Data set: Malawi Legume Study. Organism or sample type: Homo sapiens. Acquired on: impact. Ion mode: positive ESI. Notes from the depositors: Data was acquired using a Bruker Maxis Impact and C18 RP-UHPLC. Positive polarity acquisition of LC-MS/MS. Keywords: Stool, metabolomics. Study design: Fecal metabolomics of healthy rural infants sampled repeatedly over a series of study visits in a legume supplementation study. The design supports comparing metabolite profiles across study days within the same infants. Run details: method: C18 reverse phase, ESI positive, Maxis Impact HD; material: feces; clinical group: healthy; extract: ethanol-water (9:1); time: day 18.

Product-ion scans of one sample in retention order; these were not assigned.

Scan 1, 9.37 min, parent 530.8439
x = np.array([226.9539,90.9869,158.9678,184.8918,363.0929,179.0760,305.8633,418.8552,191.9065,282.8177,334.9724,413.9913,364.9622,420.7780,227.9547,140.0780,250.8613,170.0336,217.0912,417.2237,156.9559,218.9276,364.8596,394.9613,353.0978,417.4183,429.0073,528.3253])
rel_int = np.array([1.000,0.373,0.302,0.094,0.071,0.061,0.059,0.059,0.057,0.057,0.057,0.057,0.052,0.052,0.050,0.047,0.047,0.045,0.045,0.045,0.040,0.040,0.040,0.040,0.038,0.038,0.038,0.038])

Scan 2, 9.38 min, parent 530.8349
x = np.array([226.9541,158.9696,90.9828,226.8806,227.9574,395.3754,81.0384,362.9254,80.9551,197.9817,412.2828,344.7278,197.1391,97.1087,228.9390,294.9440,229.0023,315.9824,530.8276,133.9857,190.9143,284.7904,296.8639,386.3810,229.0702,175.0395,260.9033,312.7935])
rel_int = np.array([1.000,0.174,0.166,0.065,0.065,0.060,0.059,0.057,0.054,0.050,0.049,0.045,0.044,0.042,0.042,0.042,0.039,0.039,0.039,0.037,0.037,0.037,0.035,0.035,0.034,0.032,0.032,0.032])

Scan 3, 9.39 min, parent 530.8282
x = np.array([226.9550,158.9690,90.9847,362.9254,426.8192,190.9048,208.9170,346.9271,159.9706,195.9775,173.0877,406.1298,513.4485,109.9797,234.0438,233.1741,294.9156,232.0921,185.8951,217.0530,224.9093,463.0688,460.9952,528.1517,190.9761,275.9946,394.7763,463.1196])
rel_int = np.array([1.000,0.382,0.260,0.104,0.077,0.073,0.066,0.066,0.060,0.056,0.053,0.049,0.049,0.047,0.047,0.045,0.043,0.041,0.038,0.038,0.038,0.038,0.036,0.036,0.034,0.034,0.034,0.034])

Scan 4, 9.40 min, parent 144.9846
x = np.array([121.9723,144.9865,131.9679,123.9697,122.9743])
rel_int = np.array([1.000,0.252,0.104,0.038,0.026])

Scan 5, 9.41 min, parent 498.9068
x = np.array([226.9560,90.9823,362.9308,162.9110,496.3272,184.8932,158.9756,252.8614,439.3258,378.9891,226.9095,227.9516,101.0785,190.9100,100.1174,158.9554,306.0052,495.7999,197.9843,350.0527,418.9890,453.2455,316.9421,294.9383,298.9114,318.8643,91.9879,182.8965])
rel_int = np.array([1.000,0.283,0.220,0.204,0.135,0.132,0.125,0.102,0.102,0.095,0.089,0.086,0.082,0.082,0.079,0.079,0.076,0.076,0.072,0.072,0.072,0.072,0.069,0.066,0.066,0.066,0.062,0.062])

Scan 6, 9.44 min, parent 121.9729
x = np.array([121.9727,98.9491])
rel_int = np.array([1.000,0.098])

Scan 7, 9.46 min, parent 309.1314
x = np.array([309.1330,158.9654,137.1017,282.8396,240.9721,128.9611,242.8544,106.9523,125.1006,250.1897,90.9811,193.1223,242.9267,179.0734,223.9853,264.8668,307.1952])
rel_int = np.array([1.000,0.102,0.096,0.081,0.078,0.075,0.075,0.072,0.072,0.069,0.066,0.063,0.060,0.057,0.057,0.057,0.051])

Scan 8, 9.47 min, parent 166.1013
x = np.array([124.0932,166.0994,83.0693,83.0554,107.0867,125.0770,132.0542,125.0920,89.0282,110.9373,120.0783])
rel_int = np.array([1.000,0.856,0.173,0.091,0.076,0.076,0.065,0.062,0.059,0.059,0.047])

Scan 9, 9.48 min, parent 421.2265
x = np.array([421.2315,226.9576,159.1124,321.1459,286.9549,219.1046,359.1770,287.0932,218.9202,284.8196,148.9959,146.9808,162.9081,168.8931,216.9220,336.9828,383.2673,302.2468])
rel_int = np.array([1.000,0.119,0.099,0.087,0.081,0.078,0.072,0.067,0.064,0.064,0.061,0.058,0.052,0.049,0.049,0.049,0.049,0.046])

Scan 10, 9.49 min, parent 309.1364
x = np.array([309.1324,293.1469,172.0440,307.1789,307.2573,111.0542,157.0661,164.0751,90.9839,213.9943,215.0987,241.0332])
rel_int = np.array([1.000,0.094,0.086,0.069,0.069,0.066,0.061,0.061,0.052,0.052,0.050,0.050])

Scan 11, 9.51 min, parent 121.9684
x = np.array([80.9507,95.0645])
rel_int = np.array([1.000,0.643])

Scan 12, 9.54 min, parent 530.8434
x = np.array([226.9558,90.9831,158.9689,362.9324,284.8091,294.9304,200.9559,291.8910,414.7529,296.1802,327.0044,226.7965,285.8225,184.8903,460.9973,464.9005,421.2005,158.9938,226.9016,393.2560,162.9994,172.9847,192.9211])
rel_int = np.array([1.000,0.241,0.174,0.051,0.041,0.036,0.032,0.032,0.032,0.031,0.031,0.026,0.026,0.025,0.024,0.023,0.022,0.021,0.021,0.021,0.021,0.021,0.021])

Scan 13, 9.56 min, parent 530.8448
x = np.array([226.9547,158.9698,90.9825,190.9074,161.0179,191.9017,218.9294,229.9695,263.9644,497.3454,465.1621,228.9586,347.2025,338.4172,227.9574,322.9670,454.9092,326.1897,373.8454,473.3089,528.4323,528.9727,148.9574,176.0866,195.0093,420.7944,471.4595])
rel_int = np.array([1.000,0.476,0.252,0.057,0.050,0.041,0.041,0.041,0.040,0.040,0.037,0.034,0.034,0.032,0.030,0.030,0.029,0.026,0.026,0.026,0.026,0.025,0.024,0.021,0.021,0.021,0.021])

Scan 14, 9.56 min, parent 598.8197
x = np.array([226.9541,362.9235,90.9838,158.9659,200.9552,430.9178,227.9615,294.9422,461.9836,430.8532,295.9005,184.8900,431.9112,298.9728,264.8710,324.9550,461.2754,226.9007,284.8032,311.3050,386.9796,350.8148,357.2249,408.2384,433.0043,190.9081,196.9814,449.0158])
rel_int = np.array([1.000,0.270,0.227,0.197,0.161,0.155,0.109,0.109,0.099,0.095,0.092,0.089,0.089,0.086,0.082,0.082,0.082,0.076,0.072,0.072,0.072,0.069,0.069,0.069,0.069,0.066,0.066,0.066])

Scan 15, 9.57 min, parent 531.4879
x = np.array([531.4853,226.9550,90.9834,158.9705,362.9294,146.0042,227.9635,228.9631,480.8652,469.1381,111.0977,265.1066,327.0055,270.9837,92.9887,168.0338,348.8885,447.2856,263.1256,190.0220,268.9629,163.0021,200.9472,256.9447,326.8481,475.3016,256.9139,318.3208])
rel_int = np.array([1.000,0.863,0.200,0.169,0.062,0.042,0.041,0.039,0.035,0.034,0.031,0.031,0.027,0.025,0.025,0.025,0.025,0.025,0.024,0.023,0.023,0.022,0.022,0.022,0.022,0.021,0.020,0.020])

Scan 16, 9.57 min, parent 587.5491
x = np.array([587.5512,226.9550,90.9836,547.0200,584.5955,584.7502,80.9579,245.8545,325.0412,584.0665,585.5129,123.1038,320.8686,360.0460,280.8965,323.9211,490.2596,545.4352,158.9738,297.9926,252.0239,219.1447,284.8172,306.8976,352.8093,352.8899,416.9331,470.9534])
rel_int = np.array([1.000,0.118,0.113,0.101,0.096,0.092,0.089,0.084,0.075,0.070,0.070,0.065,0.065,0.065,0.063,0.063,0.063,0.063,0.058,0.058,0.055,0.053,0.053,0.053,0.051,0.051,0.051,0.051])

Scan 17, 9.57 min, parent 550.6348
x = np.array([550.6287,298.3512,243.9437,216.9247,144.1036,158.9807,347.0708,299.3546,302.8335,381.1732,193.0389,175.9580,415.3486,314.9870,449.2564,530.8481,381.1248,296.3016,381.2166,491.7951,511.0046,254.2538,465.0124,140.9054,303.8237,312.9905,548.3164,148.9317])
rel_int = np.array([1.000,0.275,0.114,0.094,0.062,0.057,0.055,0.052,0.052,0.052,0.046,0.044,0.044,0.042,0.042,0.042,0.041,0.039,0.039,0.039,0.039,0.037,0.037,0.034,0.034,0.034,0.034,0.033])

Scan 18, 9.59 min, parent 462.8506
x = np.array([158.9698,226.9543,90.9845,252.8796,397.1916,101.0786,460.3189,394.9672,199.9925,461.2361,297.0449,325.1858,90.9590,235.1759,427.9927,442.8518,176.9799,227.9491,335.1840,329.0053,460.9866,170.0399,326.2036,212.9153])
rel_int = np.array([1.000,0.693,0.409,0.089,0.084,0.073,0.073,0.068,0.063,0.063,0.058,0.055,0.052,0.052,0.052,0.052,0.050,0.050,0.050,0.047,0.047,0.045,0.045,0.042])

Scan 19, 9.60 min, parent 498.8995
x = np.array([226.9530,90.9834,158.9703,294.9380,362.9268,284.8192,428.9992,433.1159,185.1391,335.1313,497.2810,495.5180,133.0913,228.8772,368.9909,345.0005,241.2817,497.3354,138.9897,371.1594,252.8724,333.8128,258.8963,352.8108,432.0666,496.2991,364.2846,399.2589])
rel_int = np.array([1.000,0.269,0.267,0.155,0.128,0.064,0.064,0.064,0.056,0.056,0.056,0.052,0.050,0.050,0.048,0.046,0.043,0.043,0.041,0.041,0.039,0.039,0.037,0.037,0.037,0.037,0.035,0.035])

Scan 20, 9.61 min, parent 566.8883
x = np.array([226.9538,362.9307,158.9697,430.9154,294.9495,282.2942,283.2801,281.2951,327.3319,251.2345,323.1467,336.9208,352.8132,552.5362,163.0408,216.8988,285.0350,161.0277,184.9930,362.9845,90.9845,500.9096,564.4876,208.0661,563.2985,246.8870,269.9727,204.9977])
rel_int = np.array([1.000,0.691,0.557,0.447,0.337,0.223,0.148,0.137,0.127,0.110,0.107,0.103,0.103,0.103,0.093,0.093,0.093,0.089,0.089,0.089,0.086,0.079,0.079,0.076,0.076,0.069,0.069,0.065])

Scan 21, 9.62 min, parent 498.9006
x = np.array([226.9566,158.9684,362.9244,227.9626,159.9727,226.9276,430.9056,496.8325,90.9842,252.8862,326.8849,246.1187,226.8792,133.1130,204.9892,299.0311,435.0273,260.0410,123.0482,435.1043,90.9453,101.0779,261.1137,292.9971,352.8001,135.0042,190.9095,202.8982])
rel_int = np.array([1.000,0.441,0.289,0.177,0.161,0.151,0.145,0.121,0.100,0.096,0.068,0.065,0.063,0.061,0.061,0.061,0.061,0.058,0.056,0.056,0.054,0.051,0.051,0.051,0.051,0.049,0.049,0.049])

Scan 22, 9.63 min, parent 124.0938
x = np.array([124.0929,84.0617])
rel_int = np.array([1.000,0.006])

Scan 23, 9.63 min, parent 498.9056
x = np.array([226.9562,158.9706,90.9848,362.9261,227.9606,496.8328,252.8812,296.1447,496.3356,209.9116,287.9422,101.0803,431.3741,257.2653,430.9303,477.8310,135.0109,163.0014,227.0028,265.0279,295.0267,192.9250,399.2437,226.9151,329.2961,347.2010,386.3448,215.0410])
rel_int = np.array([1.000,0.463,0.385,0.284,0.152,0.119,0.099,0.099,0.090,0.084,0.084,0.078,0.075,0.072,0.072,0.072,0.066,0.066,0.063,0.063,0.063,0.060,0.060,0.057,0.057,0.057,0.057,0.054])

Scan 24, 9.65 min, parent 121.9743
x = np.array([121.9720,122.1010,122.0765])
rel_int = np.array([1.000,0.059,0.054])

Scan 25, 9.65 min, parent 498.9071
x = np.array([226.9552,158.9686,90.9858,184.8948,101.0794,496.3172,326.8830,388.8576,362.9361,431.2533,317.8677,162.9120,368.9922,200.9544,367.0019,252.8909,429.9731,91.9874,294.9243,475.4152,259.1301,299.0542,456.9869,294.8683,364.9380,450.1035,233.0781,434.9687])
rel_int = np.array([1.000,0.347,0.317,0.111,0.084,0.061,0.059,0.059,0.057,0.055,0.053,0.052,0.052,0.048,0.046,0.044,0.044,0.040,0.040,0.040,0.038,0.038,0.038,0.036,0.036,0.036,0.034,0.034])

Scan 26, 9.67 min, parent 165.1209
x = np.array([148.0949,124.0930,125.0884,120.0737,149.0675,111.0988,107.9754,83.0668,120.9684,80.9523])
rel_int = np.array([1.000,0.923,0.681,0.308,0.253,0.231,0.220,0.198,0.187,0.176])

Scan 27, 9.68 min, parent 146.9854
x = np.array([123.9703,146.9843,133.9657,121.9707,80.9649])
rel_int = np.array([1.000,0.240,0.111,0.091,0.026])

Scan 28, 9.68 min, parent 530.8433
x = np.array([226.9553,90.9824,158.9681,362.9318,120.9920,203.0797,256.9528,190.9030,293.0743,83.0924,490.3418,513.4951,158.0123,514.5256,416.9711,148.0153,228.8887,413.0020,465.2654,167.1418,263.1327,487.8077,460.4654,295.0888,358.0188])
rel_int = np.array([1.000,0.192,0.151,0.051,0.043,0.040,0.039,0.030,0.030,0.029,0.027,0.026,0.025,0.025,0.024,0.023,0.023,0.023,0.023,0.023,0.023,0.023,0.022,0.021,0.021])

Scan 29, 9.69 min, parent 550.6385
x = np.array([298.3480,90.9821,462.9371,548.5067,534.9748,223.1027,280.9895,140.9803,432.2710,203.0367,326.8706,343.2238,345.2475,163.0051,213.0066,209.9202,299.3463,163.1135,171.1158,342.9483,548.3011,433.8760,547.4953,548.6048,176.0657,235.0636,289.1985,315.1737])
rel_int = np.array([1.000,0.321,0.284,0.284,0.261,0.254,0.254,0.209,0.201,0.194,0.187,0.179,0.179,0.172,0.172,0.164,0.164,0.149,0.149,0.149,0.149,0.142,0.142,0.142,0.134,0.134,0.134,0.134])

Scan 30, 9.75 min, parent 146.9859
x = np.array([123.9699,146.9850,133.9652,124.9709,121.9705,105.9627,107.0644])
rel_int = np.array([1.000,0.301,0.123,0.061,0.032,0.022,0.022])

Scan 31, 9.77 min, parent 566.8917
x = np.array([226.9548,362.9245,158.9713,294.9447,547.5378,430.9019,90.9865,430.9483,546.4855,252.8875,264.2736,431.8798,498.8987,150.9381,283.2124,301.2871,371.2788,546.5338,226.8805,310.2589,330.9231,352.7942,293.0492,294.8579,227.9586,453.6579,172.0173,254.2915])
rel_int = np.array([1.000,0.500,0.463,0.337,0.224,0.160,0.153,0.139,0.139,0.133,0.129,0.122,0.119,0.116,0.116,0.116,0.112,0.105,0.099,0.095,0.095,0.095,0.092,0.088,0.085,0.082,0.078,0.075])

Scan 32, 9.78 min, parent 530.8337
x = np.array([226.9551,158.9686,90.9840,485.3329,170.9702,173.1151,362.9311,91.1046,299.0441,362.8941,419.8919,463.2124,158.9373,426.8073,381.8037,253.1056,199.0961,265.0068,296.8667,362.9953,190.9470,528.1638,190.9781,200.1034,462.9579,362.9615,149.1017,200.9417])
rel_int = np.array([1.000,0.267,0.263,0.063,0.059,0.054,0.050,0.043,0.041,0.040,0.039,0.039,0.037,0.037,0.036,0.034,0.033,0.033,0.033,0.033,0.032,0.032,0.030,0.030,0.030,0.029,0.028,0.028])

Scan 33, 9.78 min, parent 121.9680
x = np.array([121.9720,108.9498])
rel_int = np.array([1.000,0.079])

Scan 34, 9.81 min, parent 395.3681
x = np.array([158.9705,226.9538,90.9830,379.4336,191.1889,159.9738,143.0255,375.0144,91.9854,257.0406,115.9693,143.0484,79.0662,83.0925,92.9146,97.1068,176.9371,227.9573,354.9857,351.2471,263.9158,326.9522,328.9861])
rel_int = np.array([1.000,0.735,0.719,0.208,0.102,0.089,0.086,0.086,0.080,0.080,0.077,0.067,0.064,0.064,0.064,0.064,0.064,0.061,0.061,0.057,0.054,0.054,0.054])

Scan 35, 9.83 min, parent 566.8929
x = np.array([226.9548,362.9252,430.9122,158.9702,564.6032,90.9846,264.2661,336.8718,310.3068,501.4192,295.9095,363.9378,452.9849,338.9474,565.2908,294.9403,305.0768,431.9294,162.9950,282.2834,284.8171,262.9723,394.0422,564.3691,300.2603,309.3377,229.0068,311.2983])
rel_int = np.array([1.000,0.440,0.386,0.349,0.173,0.112,0.103,0.094,0.080,0.080,0.075,0.075,0.073,0.070,0.070,0.068,0.068,0.068,0.061,0.061,0.059,0.056,0.056,0.054,0.052,0.052,0.049,0.049])

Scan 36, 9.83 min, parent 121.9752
x = np.array([95.0666,80.0575])
rel_int = np.array([1.000,0.957])

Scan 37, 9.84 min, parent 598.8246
x = np.array([226.9554,362.9304,90.9831,158.9689,294.9435,430.9171,297.0006,298.9824,463.0959,226.9029,530.9977,345.2471,160.9664,394.8698,596.6082,167.9359,135.0166,340.9729,394.0544,201.9265,276.0351,234.0144,395.1251,184.9789,200.9252,261.1703,533.0015,229.0097])
rel_int = np.array([1.000,0.647,0.575,0.566,0.319,0.229,0.145,0.133,0.130,0.108,0.102,0.087,0.084,0.084,0.084,0.081,0.078,0.078,0.078,0.075,0.075,0.072,0.072,0.069,0.069,0.069,0.069,0.066])

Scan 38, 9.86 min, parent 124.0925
x = np.array([124.0928,99.8611,83.0683])
rel_int = np.array([1.000,0.018,0.013])

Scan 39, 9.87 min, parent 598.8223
x = np.array([226.9545,158.9681,362.9239,294.9372,90.9836,227.9623,284.8172,403.0493,430.9088,80.9552,295.9475,134.0875,190.0259,292.9564,213.9830,254.9863,331.9709,140.9797,472.9119,266.9608,482.9650,597.0265,310.3021,213.0098,326.8696,162.0536,343.2208,550.9600])
rel_int = np.array([1.000,0.763,0.441,0.234,0.229,0.184,0.116,0.116,0.110,0.104,0.096,0.093,0.093,0.088,0.079,0.079,0.079,0.076,0.076,0.073,0.071,0.068,0.065,0.062,0.062,0.059,0.059,0.059])

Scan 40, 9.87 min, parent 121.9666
x = np.array([75.4990,119.0233])
rel_int = np.array([1.000,0.677])

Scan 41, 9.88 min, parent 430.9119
x = np.array([226.9554,158.9692,90.9843,362.9374,227.9599,428.2929,429.2987,296.9596,208.9724,279.1622,184.8921,229.0164,148.0276,428.4856,390.9078])
rel_int = np.array([1.000,0.319,0.277,0.076,0.059,0.039,0.038,0.027,0.026,0.024,0.023,0.023,0.022,0.022,0.021])

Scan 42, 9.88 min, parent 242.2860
x = np.array([242.2866,85.1066,107.9735,90.9844,151.9910,195.0952,175.0232])
rel_int = np.array([1.000,0.114,0.079,0.068,0.068,0.050,0.040])

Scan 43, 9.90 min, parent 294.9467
x = np.array([90.9841,158.9697,226.9543,293.1309,229.0137,293.2162,158.8234,227.9614,91.9873])
rel_int = np.array([1.000,0.783,0.435,0.038,0.034,0.029,0.023,0.023,0.022])

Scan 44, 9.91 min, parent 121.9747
x = np.array([121.9728,103.9624,105.8952])
rel_int = np.array([1.000,0.065,0.040])

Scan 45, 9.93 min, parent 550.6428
x = np.array([226.9530,90.9834,299.3548,188.9785,216.1189,298.3442,383.0073,116.0539,417.8022,326.8726,308.8396,349.7917,158.9647,226.9166,236.2138,264.9331,510.9851,482.9822,162.9079,265.0430,268.2728,468.9878,548.6967,219.0242,293.2718,436.3929,277.9504,296.3327])
rel_int = np.array([1.000,0.800,0.600,0.543,0.472,0.457,0.443,0.429,0.429,0.414,0.400,0.386,0.357,0.357,0.357,0.357,0.357,0.343,0.329,0.329,0.329,0.329,0.314,0.300,0.300,0.300,0.286,0.286])

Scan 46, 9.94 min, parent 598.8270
x = np.array([226.9537,158.9690,362.9252,90.9808,430.9143,597.2701,216.9278,294.9421,149.1405,226.9067,433.0138,83.0993,227.9637,472.8892,195.1006,200.9644,363.9339,399.9437,461.9754,428.8731,462.8798,596.8823,464.9928,330.9892,395.2072,247.2428,218.9222,567.8638])
rel_int = np.array([1.000,0.415,0.206,0.182,0.151,0.115,0.110,0.108,0.106,0.098,0.094,0.086,0.077,0.074,0.072,0.072,0.072,0.072,0.070,0.067,0.067,0.067,0.065,0.062,0.062,0.060,0.058,0.058])

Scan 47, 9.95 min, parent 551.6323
x = np.array([551.6344,298.3509,256.9691,548.3705,216.9304,482.9632,184.8947,217.0544,158.9665,216.1004,299.3557,549.4218,419.1001,469.0123,257.2658,243.9434,482.2200,530.8569,246.9444,90.9771,144.0089,511.9660,226.9638,189.1284,106.9735,236.8998,238.1224,530.2718])
rel_int = np.array([1.000,0.303,0.142,0.109,0.107,0.107,0.104,0.093,0.090,0.087,0.087,0.085,0.082,0.079,0.077,0.071,0.068,0.068,0.066,0.060,0.060,0.060,0.057,0.055,0.052,0.052,0.052,0.052])

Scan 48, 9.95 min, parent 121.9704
x = np.array([121.9726,103.9653,100.9549])
rel_int = np.array([1.000,0.069,0.065])

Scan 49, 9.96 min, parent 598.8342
x = np.array([226.9548,158.9712,362.9296,430.9208,90.9829,158.9520,294.9295,200.9583,596.8815,120.9954,269.2478,528.4174,577.9965,177.1184,367.2040,227.9484,259.1277,275.0242,326.8802,132.9899,460.9324,229.1114,395.8021,551.9573,257.9134,260.9224,342.9028,119.0565])
rel_int = np.array([1.000,0.317,0.276,0.148,0.135,0.071,0.069,0.066,0.064,0.059,0.059,0.053,0.049,0.043,0.043,0.041,0.041,0.041,0.041,0.039,0.039,0.038,0.038,0.038,0.035,0.035,0.035,0.033])

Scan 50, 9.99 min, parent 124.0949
x = np.array([124.0928,83.0593])
rel_int = np.array([1.000,0.010])

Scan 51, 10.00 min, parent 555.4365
x = np.array([555.4367,327.2269,273.1824,553.3476,552.6249,216.9282,259.0034,420.8716,418.9857,252.9922,484.2639,553.4288,553.6346,495.3478,226.9572,422.0835,472.9676,158.9719,256.9509,279.9540,326.8757,553.5269,420.0176,552.5771,553.1677,243.0215,327.8781,337.1125])
rel_int = np.array([1.000,0.302,0.131,0.119,0.083,0.065,0.061,0.056,0.052,0.048,0.048,0.048,0.048,0.046,0.045,0.045,0.042,0.037,0.037,0.037,0.036,0.036,0.034,0.034,0.034,0.033,0.033,0.031])
